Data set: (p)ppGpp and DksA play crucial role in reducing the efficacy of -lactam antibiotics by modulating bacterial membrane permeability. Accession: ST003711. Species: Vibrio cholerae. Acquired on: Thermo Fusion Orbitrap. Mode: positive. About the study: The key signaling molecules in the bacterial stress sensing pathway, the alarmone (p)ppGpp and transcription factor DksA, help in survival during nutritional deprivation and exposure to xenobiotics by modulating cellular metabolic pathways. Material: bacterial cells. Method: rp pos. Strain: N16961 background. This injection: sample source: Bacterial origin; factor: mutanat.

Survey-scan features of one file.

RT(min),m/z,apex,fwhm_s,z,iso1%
7.64,213.1122,3.4e3,12,-,-
7.64,138.9894,3.3e3,7,-,-
7.67,444.2456,1.8e4,5,3,80
7.67,153.0911,1.4e4,105,-,-
7.67,118.0945,5.6e3,62,-,-
7.67,271.9051,4.5e3,16,-,-
7.67,171.0629,4.3e3,7,-,-
7.67,279.2724,3.7e3,27,-,-
7.70,385.2415,1.1e4,11,-,-
7.70,453.5783,8.7e3,9,-,-
7.70,169.0860,8.5e3,20,-,-
7.70,88.0839,7.5e3,89,-,-
7.70,192.9444,7.1e3,220,-,-
7.70,316.2233,6.7e3,11,-,-
7.70,201.1122,4.5e3,27,-,-
7.70,355.2821,3.6e3,14,-,-
7.70,281.2475,3.3e3,9,-,-
7.72,127.0346,3.2e4,195,-,-
7.72,771.3995,3.0e4,5,-,-
7.72,162.9914,2.8e4,18,-,-
7.72,205.0858,1.1e4,11,-,-
7.72,151.0748,7.3e3,30,-,-
7.72,282.2792,5.7e3,28,-,-
7.72,116.0166,5.0e3,83,-,-
7.72,143.1431,4.9e3,20,-,-
7.75,197.0785,3.5e4,9,-,-
7.75,614.8141,3.3e4,5,-,-
7.75,457.2481,2.7e4,7,-,-
7.75,427.2917,1.3e4,7,-,-
7.75,513.3191,1.0e4,18,3,135
7.75,431.5652,9.8e3,7,-,-
7.75,658.8664,9.7e3,7,-,-
7.75,203.1278,9.7e3,21,-,-
7.75,223.0954,6.2e3,44,-,-
7.75,329.8637,3.9e3,20,-,-
7.75,191.1278,3.9e3,11,-,-
7.75,153.0068,3.4e3,18,-,-
7.78,564.3591,3.3e4,7,-,-
7.78,183.0628,1.9e4,9,-,-
7.78,394.1974,1.8e4,12,-,-
7.78,472.2765,1.0e4,7,-,-
7.78,128.1071,7.5e3,117,-,-
7.78,175.1112,4.4e3,25,-,-
7.78,151.9746,4.4e3,53,-,-
7.78,345.1950,4.1e3,14,-,-
7.81,618.3248,2.3e4,7,-,-
7.81,141.0139,1.4e4,209,-,-
7.81,120.9809,1.3e4,255,-,-
7.81,385.4920,1.0e4,16,-,-
7.81,974.4640,8.4e3,9,-,-
7.81,171.1016,8.0e3,55,-,-
7.81,139.0503,5.5e3,28,-,-
7.84,473.2970,1.2e4,12,-,-
7.84,433.2446,6.9e3,7,-,-
7.84,225.1851,5.5e3,48,-,-
7.84,134.0380,4.9e3,34,-,-
7.84,216.1288,4.3e3,18,-,-
7.87,344.2545,3.8e4,7,-,-
7.87,177.1122,1.9e4,11,-,-
7.87,218.0280,9.5e3,23,-,-
7.87,288.2251,8.1e3,259,-,-
7.87,131.1068,7.0e3,11,-,-
7.87,155.0703,5.3e3,32,-,-
7.87,151.0753,4.6e3,25,-,-
7.90,143.1067,2.8e4,165,-,-
7.90,613.3409,2.8e4,5,-,-
7.90,442.2783,2.6e4,11,3,91
7.90,195.0628,1.6e4,7,-,-
7.90,674.8591,1.5e4,7,-,-
7.90,193.0836,1.2e4,14,-,-
7.90,103.9782,1.1e4,156,-,-
7.90,122.0094,7.9e3,27,-,-
7.90,115.1119,5.5e3,23,-,-
7.93,633.1792,3.5e4,7,-,-
7.93,520.6203,2.4e4,7,-,-
7.93,167.1066,2.0e4,7,-,-
7.93,177.0317,6.1e3,12,-,-
7.93,150.0156,5.5e3,35,-,-
7.93,143.9969,5.0e3,21,-,-
7.96,99.0806,3.8e4,149,-,-
7.96,162.9914,2.9e4,90,-,-
7.96,207.0992,2.1e4,7,-,-
7.96,659.7252,1.1e4,7,-,-
7.96,185.1173,8.6e3,23,-,-
7.96,443.2866,7.3e3,7,-,-
7.96,691.5100,6.0e3,11,-,-
7.96,137.0596,5.9e3,89,-,-
7.99,130.1591,1.4e4,18,-,-
7.99,205.0857,1.3e4,16,-,-
7.99,822.7053,1.2e4,5,-,-
8.02,273.2425,1.3e4,353,-,-
8.02,329.1572,9.6e3,14,-,-
8.02,179.1067,5.6e3,34,-,-
8.02,295.2245,4.7e3,23,-,-
8.02,151.9746,4.3e3,14,-,-
8.05,694.3753,2.8e4,7,2,73
8.05,347.2041,2.1e4,9,-,-
8.05,141.0910,1.8e4,23,-,-
8.05,325.2222,8.5e3,7,-,-
8.05,136.1050,6.8e3,207,-,-
